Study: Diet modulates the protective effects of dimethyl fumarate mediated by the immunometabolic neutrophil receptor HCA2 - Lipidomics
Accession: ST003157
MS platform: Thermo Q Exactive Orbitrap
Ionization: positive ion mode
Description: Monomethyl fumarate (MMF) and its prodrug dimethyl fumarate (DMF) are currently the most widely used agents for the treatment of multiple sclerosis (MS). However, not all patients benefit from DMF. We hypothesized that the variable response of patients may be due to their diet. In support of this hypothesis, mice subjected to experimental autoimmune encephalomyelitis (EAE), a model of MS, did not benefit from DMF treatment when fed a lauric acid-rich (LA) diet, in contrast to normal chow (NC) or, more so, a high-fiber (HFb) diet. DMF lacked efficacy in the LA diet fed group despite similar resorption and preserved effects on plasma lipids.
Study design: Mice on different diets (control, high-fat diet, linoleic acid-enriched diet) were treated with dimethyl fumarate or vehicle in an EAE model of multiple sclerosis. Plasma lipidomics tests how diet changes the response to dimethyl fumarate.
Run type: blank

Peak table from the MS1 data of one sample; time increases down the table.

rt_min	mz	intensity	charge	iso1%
5.88	539.325	6.1e4	1	41
5.88	1034.992	5.6e4	1	96
5.88	416.351	5.5e4	1	31
5.88	527.187	3.9e4	-	-
5.88	329.242	3.8e4	-	-
5.88	296.294	3.8e4	-	-
5.88	458.945	3.6e4	-	-
5.88	1259.804	3.5e4	-	-
5.88	502.410	2.8e4	-	-
5.88	703.483	2.6e4	-	-
5.88	447.904	2.6e4	-	-
5.88	713.631	2.5e4	-	-
5.88	583.879	2.4e4	-	-
5.88	569.366	2.2e4	-	-
5.91	552.483	2.2e5	1	30
5.91	420.885	3.9e4	-	-
5.91	304.300	2.4e4	-	-
5.93	455.313	2.6e4	-	-
5.95	1263.753	4.3e4	1	74
5.95	466.535	3.7e4	1	30
5.95	1258.801	3.6e4	-	-
5.98	990.669	2.5e5	1	66
5.98	995.624	1.4e5	1	60
6.00	1011.599	8.4e4	1	68
6.00	494.321	3.4e4	1	31
6.00	499.276	3.4e4	1	38
6.03	508.459	1.2e5	1	31
6.03	539.409	7.1e4	1	35
6.03	534.454	4.5e4	1	39
6.08	704.212	3.4e4	1	63
6.08	569.368	2.8e4	1	36
6.13	1229.751	2.8e4	1	96
6.13	955.593	2.4e4	1	65
6.15	464.432	5.1e4	1	28
6.15	447.405	4.5e4	1	29
6.15	1224.799	2.5e4	1	86
6.15	535.356	2.4e4	-	-
6.15	679.420	2.3e4	1	46
6.18	475.298	1.6e5	1	31
6.18	1242.808	6.7e4	1	89
